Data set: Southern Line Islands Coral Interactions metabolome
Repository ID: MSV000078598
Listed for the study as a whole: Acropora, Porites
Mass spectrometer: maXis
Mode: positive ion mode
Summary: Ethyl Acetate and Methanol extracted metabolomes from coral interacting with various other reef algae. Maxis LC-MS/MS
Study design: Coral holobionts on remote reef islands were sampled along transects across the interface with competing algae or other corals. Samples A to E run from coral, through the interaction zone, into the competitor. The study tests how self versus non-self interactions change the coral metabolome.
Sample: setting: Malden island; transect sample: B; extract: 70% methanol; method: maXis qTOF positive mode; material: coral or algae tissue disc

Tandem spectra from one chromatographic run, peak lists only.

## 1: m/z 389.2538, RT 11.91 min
m/z (Th)	Relative intensity
189.0850	465
193.0797	512
254.1258	457
278.1798	410
295.7332	425
303.2256	677
305.1300	418
323.1825	441
329.1806	425
333.1689	615
341.1905	552
387.2029	788
387.2384	1088
389.2498	10000

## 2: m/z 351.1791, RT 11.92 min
m/z (Th)	Relative intensity
111.0457	3713
123.0416	3428
178.0545	3071
185.1227	3142
235.1617	3000
236.1364	3071
261.1764	5356
277.1385	3071
279.1633	3142
283.2116	3215
290.1399	3428
293.1888	3215
309.1237	3142
349.1846	10000

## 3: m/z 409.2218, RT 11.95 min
m/z (Th)	Relative intensity
107.9736	4609
140.0666	5132
191.0659	7305
207.0978	5132
224.1056	4695
237.1066	4175
251.0835	4956
277.1469	6001
282.1137	4695
304.1535	4175
308.2841	4175
406.2548	5303
407.2017	6348
407.2340	10000

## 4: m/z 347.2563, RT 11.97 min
m/z (Th)	Relative intensity
123.0396	9235
179.0761	7693
181.0818	8082
191.0976	10000
191.1352	8464
193.0773	7505
235.0888	6928
245.1548	8082
255.1520	8270
274.3297	9618
277.9214	7693
291.1654	9235
291.2227	7310
328.2335	8658

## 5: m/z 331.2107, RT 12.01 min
m/z (Th)	Relative intensity
135.0024	1272
146.0947	1154
147.0006	1686
170.0600	1154
198.0764	1361
240.2716	1272
242.0952	1272
261.1224	1538
263.1719	1390
271.1582	1390
273.1630	1332
278.0246	1183
329.1902	1982
331.2099	10000

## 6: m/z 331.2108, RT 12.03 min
m/z (Th)	Relative intensity
92.0575	800
130.0900	1153
146.1003	1200
151.8542	870
175.1142	1129
181.1251	1294
230.1052	1059
252.7674	941
261.1837	917
270.2149	1082
271.1321	1012
274.2182	1012
329.1791	1153
331.2105	10000

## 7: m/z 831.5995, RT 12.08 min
m/z (Th)	Relative intensity
166.1276	1912
226.9515	7852
294.9391	2389
359.1919	2014
419.0435	1638
420.8856	1946
425.1497	1672
505.3749	1672
522.5999	4368
523.6066	2524
558.4679	1843
828.6332	1672
829.6725	2286
831.6021	10000

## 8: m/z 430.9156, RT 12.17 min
m/z (Th)	Relative intensity
90.9793	2094
158.9647	10000
176.0369	2094
217.1240	1949
226.9505	3899
227.0297	2600
235.1012	2021
305.2106	2634
361.1329	3574
371.2462	1986
429.2153	2925
429.2574	2239
429.3105	2418
429.3201	4260

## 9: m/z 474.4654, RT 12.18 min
m/z (Th)	Relative intensity
135.0023	10000
172.1154	8427
191.0735	5508
203.0397	6178
293.2030	5508
323.1656	5843
347.1833	6292
387.3158	8427
413.2654	6070
419.2804	7081
456.0667	5843
472.3707	9324
472.4872	9103
474.4689	8876

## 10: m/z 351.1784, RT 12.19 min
m/z (Th)	Relative intensity
111.0795	2964
133.0966	2532
135.1225	2654
137.0950	2778
158.9696	3333
179.0655	2407
191.0335	3025
235.1286	2964
237.1122	2900
243.9909	2469
279.1616	3147
291.1503	2593
294.2365	2654
349.1805	10000

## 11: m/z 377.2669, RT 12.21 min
m/z (Th)	Relative intensity
123.0417	3250
132.9886	3250
151.0383	3501
173.0157	4062
205.0802	5249
233.1190	4187
265.1719	3501
271.1282	3438
315.1369	3374
317.1853	4312
319.1491	5127
375.2429	10000
375.3279	5439
377.2661	5249

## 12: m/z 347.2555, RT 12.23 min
m/z (Th)	Relative intensity
124.0927	6520
141.0509	5505
179.1080	5941
185.0890	8258
201.1242	7099
235.0949	6664
274.1814	6664
276.1590	5505
285.1782	5941
287.1950	5797
289.1444	10000
316.1412	7535
329.1794	6376
345.2080	6084

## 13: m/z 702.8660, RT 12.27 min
m/z (Th)	Relative intensity
158.9638	1476
226.9515	10000
362.9265	2581
363.0260	847
363.9228	822
371.1827	1002
405.3526	770
430.9144	1117
522.6005	809
699.5818	1014
699.6217	1219
699.6586	745
700.4990	1066
700.6259	847

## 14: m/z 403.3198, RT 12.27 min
m/z (Th)	Relative intensity
173.1387	4286
215.1253	5079
233.0789	5714
255.1645	4524
275.1642	4603
281.1423	4444
283.2553	4206
313.1928	6349
318.1400	5000
331.2102	5317
340.3542	5952
386.9884	5873
401.3027	4365
403.3148	10000

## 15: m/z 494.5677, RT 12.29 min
m/z (Th)	Relative intensity
97.0675	434
133.0643	288
158.9653	641
223.0614	288
237.1095	262
270.3162	273
319.1490	298
382.1915	267
478.5421	278
491.3329	504
492.3350	358
492.4082	278
492.4814	318
494.5657	10000

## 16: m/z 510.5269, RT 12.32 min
m/z (Th)	Relative intensity
226.2535	923
251.1339	558
254.2830	2981
282.3234	740
464.5182	3308
465.5247	1587
466.5297	596
479.5085	587
490.3162	663
493.5316	577
507.3231	1750
508.2804	587
508.3435	635
508.5815	10000

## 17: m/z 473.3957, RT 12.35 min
m/z (Th)	Relative intensity
137.0546	4244
172.1177	7910
330.2714	4532
347.1823	4532
359.1923	4028
403.1951	5969
417.2939	5969
429.3244	4386
436.7505	4101
459.2441	4244
471.2775	8633
471.3325	4101
471.3800	4748
473.3972	10000

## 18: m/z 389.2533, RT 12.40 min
m/z (Th)	Relative intensity
124.0482	478
177.0840	478
193.0829	615
203.1094	478
210.1509	444
263.1617	435
287.1381	487
317.9448	453
321.1432	444
329.1967	504
333.2014	598
387.2284	1520
387.2964	470
389.2508	10000

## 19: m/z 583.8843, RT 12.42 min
m/z (Th)	Relative intensity
162.0304	4165
208.1103	4165
226.9515	4771
254.2827	3939
310.9182	5910
555.3746	4394
563.6025	4545
580.6304	7802
581.3267	8330
581.3447	5075
581.3893	4771
581.5034	5226
581.6260	6514
583.8787	10000

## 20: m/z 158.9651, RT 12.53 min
m/z (Th)	Relative intensity
131.0655	1957
143.0697	4131
146.0784	10000
147.0995	4238
157.1255	652

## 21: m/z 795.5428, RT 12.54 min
m/z (Th)	Relative intensity
130.1638	4048
136.1182	2390
153.0558	2585
225.1115	2634
226.9560	7222
279.1173	2537
523.6049	3660
524.4321	2634
538.6049	3562
556.6203	2878
628.5993	2585
792.6496	3367
793.6815	2585
795.5442	10000

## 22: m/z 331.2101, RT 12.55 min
m/z (Th)	Relative intensity
93.0700	1094
115.0748	944
119.0911	1416
158.0920	1052
163.1137	1008
175.0212	923
183.0607	901
205.1175	944
206.1192	966
221.0858	1052
274.2335	1008
275.1241	923
329.2035	880
331.2097	10000

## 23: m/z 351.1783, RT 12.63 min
m/z (Th)	Relative intensity
111.0816	2903
123.0453	2581
140.0764	2773
148.9786	3872
179.1001	3162
223.0914	2773
233.1156	3420
236.1337	3677
283.1584	3872
289.2156	2903
306.1779	3484
338.1989	3613
349.1310	3291
349.1957	10000

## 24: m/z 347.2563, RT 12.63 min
m/z (Th)	Relative intensity
116.0700	8335
138.9363	10000
152.0773	8151
166.0658	8151
204.8815	8706
205.0867	7041
221.1129	8335
237.0735	9450
247.1627	7408
259.1319	7041
263.1619	7968
273.1739	8335
301.1213	7968
345.1986	7596

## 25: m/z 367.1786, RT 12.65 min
m/z (Th)	Relative intensity
123.0423	5483
124.1017	5376
165.0518	4731
165.0876	4731
211.0959	5591
219.1395	5698
223.0886	10000
225.1057	5054
239.0514	5376
253.1407	5376
301.1769	6987
309.1631	5483
321.1689	5054
365.1944	6558

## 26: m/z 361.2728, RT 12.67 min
m/z (Th)	Relative intensity
158.9648	10000
177.0895	4214
193.0802	3643
211.0437	4214
271.1515	3643
275.1712	4500
286.1741	3142
289.1717	3215
291.2467	3215
303.1486	5571
305.2114	3357
317.1721	3142
359.2101	5142
359.2596	3787

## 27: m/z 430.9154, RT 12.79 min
m/z (Th)	Relative intensity
158.9658	7759
226.9520	10000
277.1767	911
287.1997	881
303.1674	806
305.1772	806
319.1918	836
331.2566	1089
365.1919	970
373.2077	1179
397.2298	791
429.1850	1060
429.2709	2239
429.3338	2253

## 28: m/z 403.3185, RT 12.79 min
m/z (Th)	Relative intensity
151.0366	3538
182.1234	3845
195.0998	4153
226.8358	4539
249.1423	3845
255.1536	3616
261.1523	5537
283.2636	5308
331.2203	3616
385.2214	3770
401.2115	7310
401.2667	8613
401.3059	7539
403.3236	10000

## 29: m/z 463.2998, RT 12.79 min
m/z (Th)	Relative intensity
193.0853	2010
205.0876	1521
211.0958	2191
251.1222	1830
270.0950	1598
279.1152	1881
289.1303	1443
389.2504	2242
460.3454	2783
461.2842	4407
461.3343	2551
461.3528	4072
461.3640	3660
463.3057	10000

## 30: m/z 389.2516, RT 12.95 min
m/z (Th)	Relative intensity
123.0394	927
177.1077	559
178.9879	615
188.9838	581
219.8684	570
251.1288	1017
261.1462	559
291.1487	715
310.8303	659
331.1947	536
387.1830	704
387.2107	793
387.2405	2090
389.2494	10000

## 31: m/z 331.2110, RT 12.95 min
m/z (Th)	Relative intensity
129.9874	998
151.0724	998
165.0565	913
169.0851	955
177.1395	934
195.1372	1125
197.0994	934
245.1140	849
255.1262	913
275.1266	1083
275.1607	1061
329.1532	849
329.2048	1720
331.2086	10000

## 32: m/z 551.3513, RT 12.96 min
m/z (Th)	Relative intensity
153.0555	1556
305.1370	1377
351.1713	1479
419.2973	1403
464.5276	1812
493.5440	2118
508.5478	3240
509.5480	1556
548.3975	2092
548.4144	1760
549.3327	1556
549.3657	2423
549.4502	1812
551.3513	10000

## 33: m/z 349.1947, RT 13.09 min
m/z (Th)	Relative intensity
129.9943	5121
237.1071	5246
244.1648	5121
247.1313	6343
249.1441	5734
252.1786	5488
257.1303	5488
260.1580	5121
261.2024	5609
280.1221	5367
283.1817	5000
291.1479	5000
314.1801	5121
347.1800	10000

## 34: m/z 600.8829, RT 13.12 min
m/z (Th)	Relative intensity
127.0771	1722
158.9639	2583
186.1198	1722
226.9492	10000
352.8892	2318
362.9263	5000
398.3200	1854
430.9135	2185
538.3064	2483
558.5481	2517
567.0565	1821
582.0408	1755
598.5540	1987
599.3425	2583

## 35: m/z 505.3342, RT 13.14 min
m/z (Th)	Relative intensity
135.0026	1515
183.0993	1168
193.0833	985
215.1348	1077
226.9500	1460
351.2251	1003
371.1676	967
457.2842	1003
502.4138	1313
503.3194	2883
503.3744	1460
503.4133	949
503.4269	1003
505.3365	10000

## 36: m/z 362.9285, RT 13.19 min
m/z (Th)	Relative intensity
90.9773	1630
102.0939	1254
113.9165	1191
158.9632	10000
160.9656	1223
177.0973	1223
207.0580	1505
226.9489	3699
241.8410	1254
277.1620	1285
280.9423	1317
291.2024	1285
343.1508	1536
361.2673	1787

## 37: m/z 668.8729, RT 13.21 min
m/z (Th)	Relative intensity
158.9646	2957
226.9515	10000
228.9568	1898
254.1201	1898
258.9111	1862
277.1359	1825
294.9364	2554
362.9268	3977
363.9302	2517
394.8792	2482
430.9188	5620
501.3289	1970
534.7560	1935
667.2912	2590

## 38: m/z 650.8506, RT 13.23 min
m/z (Th)	Relative intensity
122.9249	2487
129.1110	3315
174.9379	2817
226.9500	8838
242.9240	10000
244.9229	2708
291.1109	2927
306.8925	2817
312.8167	3093
315.0066	2542
362.9204	2761
378.9041	2708
469.0925	2708
473.2399	2651

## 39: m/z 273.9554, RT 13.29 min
m/z (Th)	Relative intensity
96.9305	5225
140.9180	7388
156.8912	5493
157.0533	4143
158.9280	10000
160.8876	3965
174.9008	6128
176.9429	6484
185.0541	4055
186.9254	5405
196.0480	4504
199.9522	4233
210.9311	4685
214.9215	4233

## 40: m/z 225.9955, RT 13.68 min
m/z (Th)	Relative intensity
120.9555	6177
122.8653	6177
128.9166	6616
135.1226	7646
138.9677	10000
140.9494	6030
156.9787	7207
163.9465	6177
164.0612	6030
169.8965	6470
183.9807	6177
184.9715	6616
185.9337	6470
217.0977	6177

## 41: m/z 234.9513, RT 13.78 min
m/z (Th)	Relative intensity
113.9634	4792
115.9664	8228
154.9321	10000
161.9558	5103
170.9434	5728
177.9990	6772
183.9081	5312
184.9361	5938
185.9294	4688
186.9302	7603
193.9134	5103
200.1206	4688
229.9267	4792
234.9523	5000

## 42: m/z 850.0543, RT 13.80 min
m/z (Th)	Relative intensity
173.1337	3608
432.2686	4331
553.7266	3298
568.7343	4331
653.8933	2783
659.7849	5156
680.6884	4021
681.1403	3918
713.2582	3918
738.6974	3918
770.5983	3401
807.9990	10000
808.2920	4536
809.0023	3918

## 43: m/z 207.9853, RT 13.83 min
m/z (Th)	Relative intensity
116.9400	3901
116.9702	3252
117.9581	3577
120.9530	3496
122.9478	3416
123.0793	3821
137.9246	3821
150.9112	3416
156.9708	10000
164.9749	3088
172.9084	4065
174.9821	4714
176.9729	3740
178.9189	3252
